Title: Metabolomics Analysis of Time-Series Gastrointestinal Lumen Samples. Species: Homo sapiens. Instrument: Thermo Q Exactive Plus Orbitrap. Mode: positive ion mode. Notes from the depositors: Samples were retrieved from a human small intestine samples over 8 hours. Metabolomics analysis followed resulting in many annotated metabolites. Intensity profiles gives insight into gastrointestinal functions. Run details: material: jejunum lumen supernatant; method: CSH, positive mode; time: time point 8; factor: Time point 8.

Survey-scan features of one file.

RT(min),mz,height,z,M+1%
3.31,359.317,1.4e6,1,21
3.31,494.363,1.1e6,1,33
3.31,376.344,1.0e6,1,22
3.31,489.315,8.4e5,1,28
3.31,453.303,7.7e5,1,29
3.31,300.146,5.8e5,-,-
3.31,516.345,4.3e5,-,-
3.31,218.152,3.6e5,-,-
3.31,200.075,2.7e5,-,-
3.31,220.168,2.4e5,-,-
3.31,187.058,2.2e5,-,-
3.31,391.316,2.2e5,-,-
3.31,555.389,2.1e5,1,27
3.31,476.412,1.6e5,-,-
3.32,140.069,1.2e6,-,-
3.32,975.782,1.2e6,1,53
3.32,721.562,6.7e5,1,39
3.32,685.539,6.4e5,1,41
3.32,320.257,6.1e5,-,-
3.32,397.273,5.0e5,-,-
3.32,341.306,4.5e5,1,25
3.32,511.297,4.2e5,-,-
3.32,210.111,4.2e5,-,-
3.32,336.252,3.5e5,-,-
3.32,506.341,3.1e5,1,38
3.32,295.301,2.9e5,-,-
3.32,679.521,2.6e5,-,-
3.32,974.784,2.5e5,-,-
3.32,481.367,2.4e5,-,-
3.32,713.530,2.0e5,-,-
3.32,475.303,1.8e5,-,-
3.32,546.355,1.7e5,-,-
3.32,725.426,1.7e5,-,-
3.32,393.237,1.7e5,-,-
3.32,518.323,1.7e5,-,-
3.32,394.295,1.6e5,-,-
3.32,747.595,1.5e6,1,49
3.32,773.611,1.1e6,1,40
3.32,769.577,1.1e6,1,52
3.32,739.609,7.2e5,1,57
3.32,745.579,3.4e5,-,-
3.32,768.581,2.5e5,-,-
3.32,772.614,2.3e5,-,-
3.33,765.552,7.2e5,1,46
3.33,447.271,1.8e5,-,-
3.33,457.187,1.7e5,-,-
3.33,214.068,1.7e5,-,-
3.34,576.449,4.9e5,1,42
3.34,158.965,2.4e5,-,-
3.34,596.418,1.7e5,-,-
3.35,581.405,8.5e5,1,38
3.36,604.482,4.8e5,1,47
3.36,343.333,3.0e5,1,16
3.36,341.318,1.8e5,-,-
3.36,565.373,7.5e5,1,36
3.36,542.297,5.9e5,1,32
3.36,459.417,5.0e5,-,-
3.36,537.341,2.0e5,-,-
3.37,336.327,7.3e5,1,22
3.37,1006.723,1.9e5,1,42
3.37,607.420,1.8e5,-,-
3.37,628.197,1.8e5,-,-
3.37,381.385,1.7e5,-,-
3.37,629.198,1.7e5,-,-
3.39,407.315,1.3e6,1,22
3.40,925.524,3.7e5,1,48
3.41,214.033,6.8e5,1,7
3.41,834.558,1.7e5,1,55
3.42,214.150,6.1e5,-,-
3.42,142.004,3.5e5,-,-
3.42,507.368,8.4e5,1,34
3.43,135.102,6.2e5,-,-
3.43,502.412,5.2e5,1,35
3.43,131.163,4.9e5,-,-
3.43,530.443,4.2e5,1,36
3.44,350.307,9.8e5,1,22
3.45,701.622,2.3e5,1,54
3.45,196.181,1.7e5,-,-
3.46,459.417,4.7e5,1,32
3.46,612.522,6.4e5,1,42
3.46,598.507,6.0e5,1,37
3.46,584.491,2.7e5,-,-
3.47,569.455,1.1e6,1,36
3.47,493.391,5.4e5,1,40
3.47,256.228,3.4e5,-,-
3.47,171.150,3.4e5,-,-
3.47,542.444,2.0e5,1,45
3.48,549.358,4.9e5,1,37
3.48,593.441,3.4e5,1,36
3.48,339.291,2.3e5,-,-
3.48,241.174,2.0e5,-,-
3.49,312.291,3.5e5,-,-
3.49,295.264,2.5e5,-,-
3.49,180.103,1.6e5,-,-
3.49,449.339,1.3e6,1,25
3.49,182.191,7.0e5,-,-
3.50,167.034,1.5e6,-,-
3.50,121.029,1.1e6,-,-
3.50,139.124,6.8e5,-,-
3.50,261.150,6.7e5,-,-
